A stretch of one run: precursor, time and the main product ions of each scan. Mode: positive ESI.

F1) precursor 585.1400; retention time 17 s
over 30%: m/z 112.896; 212.852; 196.878; 114.893
5 to 30%: m/z 585.144; 160.037; 116.047; 214.850; 198.876; 189.038; 180.904; 208.230; 230.913; 154.094; 289.120; 354.795; 285.792

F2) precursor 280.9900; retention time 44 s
over 30%: m/z 275.985; 257.975
up to 5%: m/z 84.081; 111.093; 155.999

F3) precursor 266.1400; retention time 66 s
over 30%: m/z 207.065
5 to 30%: m/z 163.039; 266.139
up to 5%: m/z 186.800; 57.918

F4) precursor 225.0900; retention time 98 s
over 30%: m/z 207.076; 179.082; 161.071; 168.076
5 to 30%: m/z 160.061; 183.089; 63.030

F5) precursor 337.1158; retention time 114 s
over 30%: m/z 291.111
5 to 30%: m/z 207.054; 247.086; 177.043; 265.096; 292.115; 163.028; 221.071
up to 5%: m/z 203.058; 70.065; 84.871; 263.874; 189.044

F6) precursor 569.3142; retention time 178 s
over 30%: m/z 569.315
5 to 30%: m/z 70.065; 138.056; 204.086; 126.055; 86.096; 193.876
up to 5%: m/z 132.108

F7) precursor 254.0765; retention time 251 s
over 30%: m/z 254.076; 133.065; 231.061
5 to 30%: m/z 236.066; 232.083; 122.020

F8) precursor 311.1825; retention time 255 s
over 30%: m/z 311.183
5 to 30%: m/z 156.011; 156.077; 108.044; 100.112; 178.188; 107.085; 65.960

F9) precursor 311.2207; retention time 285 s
over 30%: m/z 311.219; 293.210; 139.111; 71.086; 99.080
5 to 30%: m/z 109.101; 93.070; 151.112; 95.086; 67.055; 275.200; 177.127; 83.086; 81.070; 156.077; 55.055; 121.101; 161.096; 155.107; 111.080; 173.117; 85.065

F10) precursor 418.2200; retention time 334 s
over 30%: m/z 119.086; 120.089
5 to 30%: m/z 121.092
up to 5%: m/z 91.054

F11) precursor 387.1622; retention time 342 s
over 30%: m/z 341.131; 172.943; 190.953; 323.120; 154.932
5 to 30%: m/z 136.921; 56.965
up to 5%: m/z 359.142; 324.123; 85.115; 121.964; 85.109

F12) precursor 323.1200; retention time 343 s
over 30%: m/z 190.953; 172.943
5 to 30%: m/z 154.932; 323.120; 56.965; 259.136; 136.922; 98.916
up to 5%: m/z 172.839; 133.985; 141.053

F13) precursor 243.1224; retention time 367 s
over 30%: m/z 59.050; 243.121
5 to 30%: m/z 103.075; 141.055; 185.081; 109.028; 125.060; 127.039; 81.034
up to 5%: m/z 95.049; 139.039; 140.047; 97.065; 84.960; 127.145; 205.034; 112.868; 151.944; 52.058

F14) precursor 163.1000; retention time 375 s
over 30%: m/z 113.964; 131.974
5 to 30%: m/z 72.937; 163.098; 90.948; 105.033
up to 5%: m/z 154.991; 133.954; 71.930; 100.025; 55.935; 140.972; 107.950; 108.958; 122.071; 107.086

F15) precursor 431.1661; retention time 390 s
over 30%: m/z 113.964; 287.166; 211.932; 131.974
5 to 30%: m/z 385.134; 269.157; 398.886; 54.057; 371.212
up to 5%: m/z 75.972

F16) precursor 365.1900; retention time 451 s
over 30%: m/z 301.146; 319.157
5 to 30%: m/z 299.130; 281.120; 279.104; 302.147; 324.160; 283.135; 337.166
up to 5%: m/z 301.178; 70.958; 136.933; 90.947

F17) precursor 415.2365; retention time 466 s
over 30%: m/z 313.205; 331.216
5 to 30%: m/z 295.194; 119.086; 149.011; 344.018; 343.330; 154.126
up to 5%: m/z 58.997

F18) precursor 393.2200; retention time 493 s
over 30%: m/z 329.177; 347.189
5 to 30%: m/z 309.150; 311.167; 327.162; 307.135; 330.181
up to 5%: m/z 325.148; 352.196; 257.084; 90.948; 147.146; 178.073; 79.984; 85.912; 53.065; 72.938

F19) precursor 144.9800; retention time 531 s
over 30%: m/z 121.966
5 to 30%: m/z 62.929; 103.956; 144.982

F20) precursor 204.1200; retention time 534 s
over 30%: m/z 113.964; 131.974
5 to 30%: m/z 154.990; 72.937
up to 5%: m/z 122.071; 187.098; 162.103; 163.098; 112.967; 90.948; 152.042; 167.929; 158.995; 176.119; 111.969

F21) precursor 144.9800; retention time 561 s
over 30%: m/z 121.966
5 to 30%: m/z 62.929; 103.955; 144.982
up to 5%: m/z 122.970

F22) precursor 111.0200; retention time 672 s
over 30%: m/z 88.004; 97.010
5 to 30%: m/z 89.002; 98.007

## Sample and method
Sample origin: Homo sapiens
MS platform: Q Exactive
Sample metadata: material: saliva; extract: 80% methanol; time: 10:00 h
Title: SEED - Saliva Dataset
Keywords: saliva, human, SEED
Accession: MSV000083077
